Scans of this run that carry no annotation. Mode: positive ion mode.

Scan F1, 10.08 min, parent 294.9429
{"masses": [264.1545,204.0258,159.9805,158.9666,151.0736,123.0396,90.9790],
 "heights": [286,360,463,451,360,311,999]}

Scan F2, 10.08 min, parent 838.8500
{"masses": [736.2725,669.2256,640.7922,615.7699,568.8940,566.8918,499.9094,498.9100,433.8852,430.9148,430.7486,413.2111,384.1206,363.9414,362.9303,333.2319,303.1363,297.2675,294.9389,227.0052,226.9533,158.9644],
 "heights": [131,160,178,139,180,288,191,460,152,999,125,123,128,162,541,157,154,160,188,175,868,379]}

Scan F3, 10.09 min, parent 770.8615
{"masses": [769.1679,768.5832,734.4484,723.7438,710.5230,709.5303,618.8109,611.3037,599.7609,563.5463,498.9005,430.9198,413.1302,363.9343,362.9332,294.9460,268.9699,237.8270,226.9533,184.0747,158.9655,135.0086],
 "heights": [127,168,104,97,213,154,100,115,109,125,111,387,106,154,208,172,100,156,999,347,235,115]}

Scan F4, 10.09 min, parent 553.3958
{"masses": [551.6367,551.5118,551.4401,551.3716,550.6348,328.1543,314.1904,313.1820,307.1586,252.1420,249.1519,230.9398,226.9512,223.9272,217.0889,216.9276,200.9616,159.1107,158.9707,135.0040,129.9850,128.0612],
 "heights": [930,251,320,272,481,310,256,999,224,240,235,289,369,358,326,465,662,267,422,256,256,262]}

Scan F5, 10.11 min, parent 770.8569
{"masses": [768.5826,709.5333,666.8235,635.3563,587.8117,583.7752,431.9266,430.9186,363.9321,362.9337,294.9459,265.9658,244.9695,242.9428,240.9245,227.9628,226.9540,184.0768,164.0079,158.9673,146.9824,111.1199],
 "heights": [190,246,109,111,100,120,184,304,92,203,253,116,101,92,101,242,999,111,103,126,96,133]}

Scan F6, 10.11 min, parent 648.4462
{"masses": [631.6746,580.2991,535.8784,514.8684,500.8176,466.8688,444.8753,434.8890,426.8582,375.9440,362.9253,336.9149,331.7295,282.3178,253.1796,243.9434,242.9337,226.9563,176.0656,175.1347,171.1438,158.9626],
 "heights": [581,340,404,369,461,362,354,390,397,340,376,340,347,454,439,461,354,999,362,376,390,354]}

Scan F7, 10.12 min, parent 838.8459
{"masses": [769.5798,768.6306,768.5893,710.5084,703.0244,669.7767,654.5923,566.8980,511.9013,498.9125,472.9267,451.8770,447.9174,430.9212,411.2150,362.9328,295.9479,294.9369,226.9569,206.1520,184.0745,158.9652],
 "heights": [297,234,250,206,206,210,266,254,222,361,262,281,210,979,198,999,408,198,785,214,234,222]}

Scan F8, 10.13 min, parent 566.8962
{"masses": [565.1348,564.6901,563.4045,537.3259,533.3704,405.9251,390.8680,366.9006,327.3328,322.8725,321.8077,311.3163,310.3158,294.9353,286.3145,282.2756,230.0408,227.9506,226.9543,200.9531,189.0898,158.9656],
 "heights": [61,54,47,63,64,55,124,49,57,48,49,50,156,52,70,109,66,104,999,47,57,405]}

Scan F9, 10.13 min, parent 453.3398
{"masses": [451.3737,447.8247,435.2045,425.2972,423.1820,414.2838,397.2271,391.1972,386.3131,385.1745,376.9038,371.1727,362.8687,353.3070,295.1575,282.8799,261.0778,233.9907,231.0622,230.9291,206.9185,187.0383],
 "heights": [102,120,91,117,182,171,190,150,146,168,200,91,153,190,171,186,186,171,131,168,175,999]}

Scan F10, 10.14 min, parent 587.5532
{"masses": [587.5525,585.5076,554.3853,517.2419,470.4371,458.8503,455.3527,452.3763,408.8494,390.8680,385.3246,385.1706,293.2153,251.1254,247.9595,247.1517,235.1246,226.9503,202.9385,200.9559,195.1028,129.9873],
 "heights": [999,139,113,113,119,154,113,100,141,106,134,106,128,111,117,97,134,124,121,108,113,106]}

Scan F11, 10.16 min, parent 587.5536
{"masses": [587.5543,585.3583,532.8650,522.3192,487.2861,480.8277,453.1555,451.0989,385.3034,345.2397,322.8653,309.1360,243.9396,237.1154,235.1429,226.9543,213.9597,200.9561,197.0787,175.1268,139.1139,129.9895],
 "heights": [999,157,140,140,171,228,135,201,173,162,135,151,124,171,138,151,165,127,132,184,171,124]}

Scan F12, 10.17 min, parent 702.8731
{"masses": [700.4540,526.8318,447.9216,431.9142,430.9229,430.1210,418.2957,417.7748,417.2543,363.9337,362.9298,347.3099,321.1476,294.9467,272.1223,228.9519,227.9612,226.9544,184.0689,158.9672,121.0893,90.9771],
 "heights": [64,71,71,64,212,67,69,72,87,69,252,90,72,138,107,69,69,999,63,142,77,71]}
